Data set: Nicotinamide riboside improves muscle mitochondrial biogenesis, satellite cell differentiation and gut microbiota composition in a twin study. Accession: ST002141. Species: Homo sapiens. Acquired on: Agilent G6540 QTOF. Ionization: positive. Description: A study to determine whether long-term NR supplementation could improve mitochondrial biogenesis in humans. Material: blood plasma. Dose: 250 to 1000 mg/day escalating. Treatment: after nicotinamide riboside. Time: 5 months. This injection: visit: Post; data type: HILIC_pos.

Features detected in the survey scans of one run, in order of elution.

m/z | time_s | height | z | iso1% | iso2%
127.086 | 5 | 6.9e2 | - | - | -
352.321 | 7 | 6.3e2 | - | - | -
112.038 | 7 | 5.6e2 | - | - | -
466.373 | 7 | 3.7e2 | - | - | -
312.159 | 7 | 6.0e2 | - | - | -
74.096 | 8 | 5.1e2 | - | - | -
379.322 | 8 | 4.7e2 | - | - | -
167.118 | 8 | 4.3e2 | - | - | -
230.177 | 9 | 5.5e2 | - | - | -
167.154 | 9 | 5.4e2 | - | - | -
279.161 | 9 | 5.1e2 | - | - | -
174.127 | 9 | 5.3e2 | - | - | -
166.124 | 9 | 5.0e2 | - | - | -
151.128 | 9 | 4.2e2 | - | - | -
182.135 | 9 | 3.8e2 | - | - | -
141.103 | 10 | 5.3e2 | - | - | -
300.226 | 10 | 4.6e2 | - | - | -
135.056 | 10 | 3.8e2 | - | - | -
366.373 | 10 | 8.5e2 | - | - | -
157.170 | 10 | 8.3e2 | - | - | -
169.087 | 10 | 5.1e2 | - | - | -
320.286 | 10 | 4.3e2 | - | - | -
563.470 | 10 | 4.3e2 | - | - | -
115.089 | 11 | 6.2e2 | - | - | -
408.333 | 11 | 4.8e2 | - | - | -
142.099 | 11 | 3.8e2 | - | - | -
117.102 | 12 | 1.3e3 | - | - | -
406.199 | 12 | 4.7e2 | - | - | -
209.200 | 12 | 3.9e2 | - | - | -
210.159 | 12 | 6.6e2 | - | - | -
142.096 | 12 | 6.0e2 | - | - | -
528.426 | 13 | 4.3e2 | - | - | -
396.331 | 13 | 4.1e2 | - | - | -
169.131 | 13 | 4.1e2 | - | - | -
426.367 | 13 | 3.8e2 | - | - | -
239.083 | 14 | 7.2e2 | - | - | -
675.673 | 14 | 5.0e2 | - | - | -
344.228 | 14 | 4.2e2 | - | - | -
182.985 | 14 | 3.8e2 | - | - | -
227.169 | 15 | 1.5e3 | - | - | -
138.101 | 15 | 5.0e2 | - | - | -
167.154 | 15 | 4.3e2 | - | - | -
283.174 | 15 | 6.3e2 | - | - | -
223.217 | 15 | 6.1e2 | - | - | -
372.345 | 15 | 5.6e2 | - | - | -
288.253 | 15 | 3.7e2 | - | - | -
364.308 | 16 | 5.9e2 | - | - | -
453.343 | 16 | 4.8e2 | - | - | -
230.175 | 16 | 4.0e2 | - | - | -
193.144 | 16 | 1.0e3 | - | - | -
209.162 | 16 | 6.3e2 | - | - | -
472.376 | 16 | 5.0e2 | - | - | -
542.429 | 16 | 4.8e2 | - | - | -
172.134 | 17 | 4.6e2 | - | - | -
379.327 | 17 | 4.1e2 | - | - | -
163.129 | 17 | 3.8e2 | - | - | -
150.129 | 18 | 9.9e2 | - | - | -
112.039 | 18 | 6.1e2 | - | - | -
466.374 | 18 | 4.1e2 | - | - | -
716.551 | 18 | 3.7e2 | - | - | -
283.280 | 18 | 4.2e2 | - | - | -
182.130 | 18 | 3.8e2 | - | - | -
227.174 | 19 | 1.8e3 | - | - | -
126.109 | 19 | 5.7e2 | - | - | -
244.265 | 19 | 4.8e2 | - | - | -
629.504 | 19 | 4.5e2 | - | - | -
138.098 | 19 | 3.8e2 | - | - | -
239.081 | 20 | 7.0e2 | - | - | -
216.196 | 20 | 5.3e2 | - | - | -
199.183 | 20 | 4.9e2 | - | - | -
213.142 | 20 | 8.6e2 | - | - | -
251.156 | 20 | 5.2e2 | - | - | -
210.161 | 20 | 4.9e2 | - | - | -
224.128 | 21 | 6.7e2 | - | - | -
79.990 | 21 | 6.6e2 | - | - | -
290.285 | 21 | 6.6e2 | - | - | -
243.134 | 21 | 6.3e2 | - | - | -
347.316 | 21 | 5.4e2 | - | - | -
128.107 | 21 | 4.2e2 | - | - | -
300.220 | 21 | 4.1e2 | - | - | -
367.376 | 21 | 3.7e2 | - | - | -
351.332 | 21 | 6.6e2 | - | - | -
211.086 | 21 | 5.4e2 | - | - | -
288.227 | 21 | 3.7e2 | - | - | -
237.232 | 22 | 6.5e2 | - | - | -
214.180 | 22 | 6.4e2 | - | - | -
209.165 | 22 | 5.7e2 | - | - | -
128.072 | 22 | 5.1e2 | - | - | -
410.344 | 22 | 5.0e2 | - | - | -
354.341 | 22 | 4.9e2 | - | - | -
234.097 | 22 | 4.4e2 | - | - | -
152.118 | 22 | 3.9e2 | - | - | -
337.143 | 23 | 9.1e2 | - | - | -
137.071 | 23 | 7.3e2 | - | - | -
155.116 | 23 | 6.1e2 | - | - | -
406.204 | 23 | 6.0e2 | - | - | -
319.286 | 23 | 5.8e2 | - | - | -
645.495 | 23 | 4.4e2 | - | - | -
196.124 | 23 | 3.8e2 | - | - | -
131.162 | 23 | 5.9e2 | - | - | -
369.346 | 23 | 4.8e2 | - | - | -
279.158 | 23 | 4.1e2 | - | - | -
202.180 | 23 | 3.7e2 | - | - | -
322.285 | 24 | 7.9e2 | - | - | -
176.144 | 24 | 6.2e2 | - | - | -
440.370 | 24 | 5.8e2 | - | - | -
325.200 | 24 | 5.5e2 | - | - | -
566.571 | 24 | 3.9e2 | - | - | -
309.295 | 24 | 8.2e2 | - | - | -
894.751 | 25 | 1.4e3 | - | - | -
501.396 | 26 | 2.0e3 | - | - | -
896.765 | 26 | 2.0e3 | - | - | -
529.425 | 26 | 1.7e3 | - | - | -
870.750 | 26 | 1.7e3 | - | - | -
898.781 | 26 | 2.0e3 | - | - | -
367.336 | 26 | 1.9e3 | - | - | -
385.347 | 27 | 1.8e3 | - | - | -
427.357 | 27 | 1.7e3 | - | - | -
541.449 | 27 | 2.2e3 | - | - | -
363.310 | 27 | 2.1e3 | - | - | -
555.443 | 27 | 2.1e3 | - | - | -
59.060 | 27 | 2.0e3 | - | - | -
574.336 | 27 | 1.9e3 | - | - | -
334.309 | 27 | 1.9e3 | - | - | -
377.326 | 27 | 1.5e3 | - | - | -
497.423 | 27 | 1.5e3 | - | - | -
214.180 | 27 | 1.3e3 | - | - | -
601.473 | 27 | 1.2e3 | - | - | -
443.352 | 27 | 1.2e3 | - | - | -
378.324 | 27 | 1.2e3 | - | - | -
474.271 | 28 | 2.1e3 | - | - | -
302.139 | 28 | 2.0e3 | - | - | -
239.162 | 28 | 2.0e3 | - | - | -
333.300 | 28 | 1.7e3 | - | - | -
542.288 | 28 | 1.4e3 | - | - | -
343.226 | 28 | 1.3e3 | - | - | -
266.222 | 28 | 1.1e3 | - | - | -
150.127 | 29 | 2.0e3 | - | - | -
357.206 | 29 | 1.8e3 | - | - | -
113.096 | 29 | 1.6e3 | - | - | -
396.345 | 29 | 1.6e3 | - | - | -
331.130 | 29 | 1.6e3 | - | - | -
644.492 | 29 | 1.6e3 | - | - | -
293.211 | 29 | 1.5e3 | - | - | -
117.092 | 29 | 1.4e3 | - | - | -
331.191 | 29 | 1.4e3 | - | - | -
575.316 | 29 | 1.9e3 | - | - | -
752.372 | 29 | 1.7e3 | - | - | -
455.273 | 29 | 1.4e3 | - | - | -
378.212 | 29 | 1.4e3 | - | - | -
702.535 | 29 | 1.2e3 | - | - | -
335.222 | 29 | 1.2e3 | - | - | -
152.108 | 30 | 1.9e3 | - | - | -
339.190 | 30 | 1.6e3 | - | - | -
563.214 | 30 | 1.4e3 | - | - | -
810.412 | 30 | 1.4e3 | - | - | -
195.146 | 30 | 1.0e3 | - | - | -
882.437 | 31 | 1.7e3 | 1 | 56 | -
924.445 | 31 | 6.7e2 | - | - | -
158.117 | 31 | 6.1e2 | - | - | -
276.196 | 31 | 1.8e3 | - | - | -
227.170 | 31 | 1.7e3 | - | - | -
1012.499 | 31 | 1.5e3 | 1 | 47 | -
710.360 | 31 | 1.4e3 | - | - | -
172.133 | 31 | 1.4e3 | - | - | -
1070.539 | 31 | 1.3e3 | - | - | -
206.191 | 31 | 1.3e3 | - | - | -
391.283 | 31 | 1.2e3 | - | - | -
373.200 | 31 | 1.1e3 | - | - | -
186.148 | 31 | 1.1e3 | - | - | -
603.304 | 31 | 1.1e3 | - | - | -
283.184 | 31 | 6.5e2 | - | - | -
666.335 | 32 | 2.1e3 | - | - | -
561.291 | 32 | 1.9e3 | - | - | -
433.330 | 32 | 1.9e3 | - | - | -
153.128 | 32 | 1.9e3 | - | - | -
473.326 | 32 | 1.8e3 | - | - | -
768.399 | 32 | 1.4e3 | - | - | -
838.411 | 32 | 1.2e3 | 1 | 60 | -
826.414 | 32 | 1.1e3 | - | - | -
766.391 | 32 | 1.0e3 | - | - | -
678.333 | 32 | 1.0e3 | - | - | -
1186.585 | 32 | 7.9e2 | - | - | -
224.127 | 32 | 7.3e2 | - | - | -
696.350 | 32 | 7.3e2 | - | - | -
234.221 | 32 | 6.5e2 | - | - | -
559.275 | 32 | 1.6e3 | - | - | -
347.124 | 32 | 1.5e3 | - | - | -
884.446 | 32 | 1.5e3 | - | - | -
148.112 | 32 | 1.5e3 | - | - | -
898.465 | 32 | 1.4e3 | - | - | -
970.485 | 32 | 1.4e3 | - | - | -
242.175 | 32 | 1.4e3 | - | - | -
475.219 | 32 | 1.3e3 | - | - | -
754.385 | 32 | 1.2e3 | - | - | -
840.424 | 32 | 1.1e3 | - | - | -
1200.600 | 32 | 1.1e3 | - | - | -
968.473 | 32 | 1.0e3 | - | - | -
565.566 | 32 | 8.7e2 | - | - | -
1142.557 | 32 | 7.7e2 | - | - | -
307.202 | 33 | 1.8e3 | - | - | -
447.310 | 33 | 1.7e3 | - | - | -
1028.521 | 33 | 1.6e3 | - | - | -
530.281 | 33 | 1.5e3 | - | - | -
257.223 | 33 | 1.5e3 | - | - | -
1014.509 | 33 | 1.4e3 | - | - | -
128.107 | 33 | 1.3e3 | - | - | -
1158.588 | 33 | 1.3e3 | - | - | -
926.460 | 33 | 1.2e3 | 1 | 82 | 46
677.303 | 33 | 1.2e3 | - | - | -
1026.513 | 33 | 1.1e3 | - | - | -
170.118 | 33 | 9.6e2 | - | - | -
1056.525 | 33 | 8.9e2 | 1 | 87 | -
1156.573 | 33 | 8.5e2 | - | - | -
825.412 | 33 | 7.9e2 | - | - | -
710.206 | 33 | 7.1e2 | - | - | -
537.393 | 33 | 6.8e2 | - | - | -
712.341 | 34 | 1.6e3 | - | - | -
408.332 | 34 | 1.5e3 | - | - | -
607.297 | 34 | 1.5e3 | - | - | -
162.127 | 34 | 1.4e3 | - | - | -
239.079 | 34 | 1.4e3 | - | - | -
428.337 | 34 | 1.1e3 | - | - | -
856.447 | 34 | 1.1e3 | - | - | -
125.090 | 34 | 8.4e2 | - | - | -
239.146 | 34 | 8.3e2 | - | - | -
923.011 | 34 | 7.7e2 | - | - | -
850.542 | 34 | 7.5e2 | - | - | -
146.062 | 34 | 6.9e2 | - | - | -
422.350 | 34 | 6.8e2 | - | - | -
854.435 | 34 | 6.4e2 | - | - | -
251.142 | 34 | 1.5e3 | - | - | -
319.128 | 34 | 1.5e3 | - | - | -
243.206 | 34 | 6.7e2 | - | - | -
1288.651 | 34 | 6.3e2 | - | - | -
340.284 | 34 | 6.2e2 | - | - | -
1274.637 | 34 | 6.2e2 | - | - | -
984.493 | 34 | 4.7e2 | - | - | -
688.519 | 34 | 4.6e2 | - | - | -
418.225 | 35 | 1.5e3 | - | - | -
351.216 | 35 | 1.4e3 | - | - | -
356.192 | 35 | 9.3e2 | - | - | -
164.144 | 35 | 5.7e2 | - | - | -
97.065 | 35 | 1.7e3 | - | - | -
648.238 | 35 | 7.7e2 | - | - | -
109.076 | 35 | 6.1e2 | - | - | -
155.118 | 36 | 1.1e3 | - | - | -
133.077 | 36 | 9.3e2 | - | - | -
290.103 | 36 | 7.4e2 | - | - | -
278.192 | 37 | 2.2e3 | - | - | -
331.129 | 37 | 2.0e3 | - | - | -
180.174 | 37 | 1.4e3 | - | - | -
451.425 | 37 | 1.2e3 | - | - | -
428.374 | 37 | 1.1e3 | - | - | -
316.322 | 37 | 6.9e2 | - | - | -
243.136 | 37 | 6.6e2 | - | - | -
869.436 | 37 | 6.0e2 | - | - | -
402.357 | 37 | 1.8e3 | - | - | -
503.324 | 37 | 1.6e3 | - | - | -
324.135 | 37 | 1.4e3 | - | - | -
285.125 | 37 | 1.3e3 | - | - | -
204.133 | 37 | 1.1e3 | - | - | -
175.088 | 37 | 1.0e3 | - | - | -
157.133 | 37 | 7.6e2 | - | - | -
128.107 | 37 | 7.4e2 | - | - | -
168.175 | 37 | 6.2e2 | - | - | -
615.481 | 37 | 5.8e2 | - | - | -
352.218 | 37 | 4.7e2 | - | - | -
105.954 | 38 | 1.8e3 | - | - | -
647.236 | 38 | 1.7e3 | - | - | -
182.153 | 38 | 1.4e3 | - | - | -
682.560 | 38 | 1.4e3 | - | - | -
377.326 | 38 | 1.3e3 | - | - | -
282.279 | 38 | 9.1e2 | - | - | -
195.185 | 38 | 7.0e2 | - | - | -
256.171 | 38 | 4.8e2 | - | - | -
123.116 | 38 | 1.2e3 | - | - | -
178.159 | 38 | 1.0e3 | - | - | -
351.330 | 38 | 8.9e2 | - | - | -
176.143 | 38 | 7.8e2 | - | - | -
649.249 | 38 | 7.7e2 | - | - | -
702.535 | 38 | 6.6e2 | - | - | -
672.523 | 38 | 6.5e2 | - | - | -
169.097 | 39 | 2.2e3 | - | - | -
226.216 | 39 | 2.1e3 | - | - | -
873.653 | 39 | 2.0e3 | - | - | -
226.159 | 39 | 1.7e3 | - | - | -
599.249 | 39 | 1.5e3 | - | - | -
182.076 | 39 | 1.4e3 | - | - | -
336.319 | 39 | 1.4e3 | - | - | -
285.298 | 39 | 9.8e2 | - | - | -
243.287 | 39 | 9.1e2 | - | - | -
898.666 | 39 | 8.8e2 | - | - | -
378.329 | 39 | 7.1e2 | - | - | -
212.165 | 39 | 6.3e2 | - | - | -
366.374 | 39 | 4.8e2 | - | - | -
882.598 | 40 | 1.9e3 | - | - | -
585.476 | 40 | 5.8e2 | - | - | -
841.640 | 40 | 1.4e3 | - | - | -
166.063 | 42 | 1.7e3 | - | - | -
322.181 | 42 | 1.6e3 | - | - | -
344.227 | 43 | 2.2e3 | - | - | -
388.255 | 43 | 2.0e3 | - | - | -
1581.143 | 43 | 1.9e3 | 1 | 131 | 91
422.327 | 43 | 1.8e3 | - | - | -
874.573 | 43 | 1.3e3 | - | - | -
196.170 | 43 | 1.2e3 | - | - | -
227.175 | 43 | 8.5e2 | - | - | -
1482.089 | 44 | 1.5e3 | - | - | -
872.561 | 44 | 1.1e3 | 1 | 49 | -
852.604 | 44 | 8.5e2 | - | - | -
89.060 | 44 | 8.4e2 | - | - | -
1485.104 | 44 | 8.3e2 | - | - | -
414.334 | 45 | 2.2e3 | - | - | -
836.544 | 45 | 2.1e3 | 1 | 52 | -
172.133 | 45 | 1.9e3 | - | - | -
860.596 | 45 | 1.8e3 | - | - | -
866.591 | 45 | 1.4e3 | - | - | -
213.099 | 45 | 1.3e3 | - | - | -
1573.157 | 45 | 9.7e2 | - | - | -
469.394 | 45 | 7.1e2 | - | - | -
285.299 | 45 | 6.9e2 | - | - | -
139.123 | 45 | 1.8e3 | - | - | -
1522.090 | 45 | 1.7e3 | 1 | 112 | 100
864.568 | 45 | 1.2e3 | - | - | -
844.529 | 45 | 1.1e3 | 1 | 57 | -
1597.165 | 45 | 7.2e2 | - | - | -
242.221 | 45 | 7.0e2 | - | - | -
354.264 | 45 | 5.5e2 | - | - | -
821.550 | 46 | 2.1e3 | - | - | -
700.527 | 46 | 1.8e3 | 1 | 47 | -
331.092 | 46 | 1.2e3 | - | - | -
126.127 | 46 | 1.2e3 | - | - | -
239.149 | 46 | 1.1e3 | - | - | -
412.309 | 46 | 9.4e2 | - | - | -
1498.095 | 46 | 7.5e2 | 1 | 79 | 99
301.119 | 46 | 2.0e3 | - | - | -
749.544 | 46 | 1.4e3 | - | - | -
738.509 | 46 | 1.3e3 | 1 | 48 | -
702.535 | 46 | 1.2e3 | - | - | -
676.455 | 46 | 1.2e3 | - | - | -
852.540 | 46 | 1.1e3 | - | - | -
385.304 | 46 | 6.9e2 | - | - | -
585.475 | 46 | 6.2e2 | - | - | -
876.583 | 46 | 6.2e2 | - | - | -
237.232 | 46 | 6.1e2 | - | - | -
884.597 | 46 | 5.8e2 | - | - | -
139.050 | 47 | 2.2e3 | - | - | -
226.160 | 47 | 1.4e3 | - | - | -
882.577 | 47 | 9.2e2 | 1 | 88 | -
230.176 | 47 | 8.3e2 | - | - | -
90.935 | 47 | 4.7e2 | - | - | -
868.532 | 47 | 4.3e2 | - | - | -
664.457 | 48 | 2.2e3 | 1 | 25 | -
532.439 | 48 | 1.8e3 | 1 | 34 | -
515.414 | 48 | 1.7e3 | - | - | -
244.191 | 48 | 1.6e3 | - | - | -
200.165 | 48 | 1.1e3 | - | - | -
688.455 | 48 | 1.1e3 | - | - | -
674.439 | 48 | 5.9e2 | - | - | -
617.258 | 48 | 5.3e2 | - | - | -
332.261 | 48 | 1.1e3 | - | - | -
162.128 | 48 | 8.7e2 | - | - | -
166.158 | 48 | 7.8e2 | - | - | -
154.159 | 48 | 6.8e2 | - | - | -
440.355 | 48 | 6.2e2 | - | - | -
289.292 | 48 | 5.8e2 | - | - | -
203.064 | 49 | 1.0e3 | - | - | -
186.185 | 49 | 9.1e2 | - | - | -
847.554 | 49 | 9.0e2 | - | - | -
541.449 | 49 | 7.6e2 | - | - | -
175.096 | 49 | 6.2e2 | - | - | -
636.425 | 49 | 1.1e3 | - | - | -
114.055 | 49 | 9.5e2 | - | - | -
195.147 | 49 | 8.7e2 | - | - | -
565.568 | 49 | 8.2e2 | - | - | -
282.279 | 49 | 7.9e2 | - | - | -
340.351 | 49 | 6.4e2 | - | - | -
195.185 | 49 | 6.3e2 | - | - | -
422.345 | 49 | 5.4e2 | - | - | -
146.060 | 50 | 2.1e3 | - | - | -
308.295 | 50 | 2.0e3 | - | - | -
386.289 | 50 | 1.8e3 | - | - | -
212.145 | 50 | 1.4e3 | - | - | -
86.060 | 50 | 1.3e3 | - | - | -
516.415 | 50 | 8.6e2 | - | - | -
469.389 | 50 | 8.0e2 | - | - | -
660.424 | 50 | 7.3e2 | - | - | -
898.581 | 50 | 4.8e2 | - | - | -
716.348 | 50 | 4.5e2 | - | - | -
126.110 | 50 | 4.0e2 | - | - | -
490.353 | 51 | 1.8e3 | 1 | 36 | -
682.364 | 51 | 1.7e3 | - | - | -
105.954 | 51 | 1.5e3 | - | - | -
243.134 | 51 | 8.2e2 | - | - | -
234.221 | 51 | 7.8e2 | - | - | -
786.509 | 51 | 6.8e2 | - | - | -
322.285 | 51 | 6.7e2 | - | - | -
223.216 | 51 | 5.4e2 | - | - | -
853.541 | 51 | 5.3e2 | - | - | -
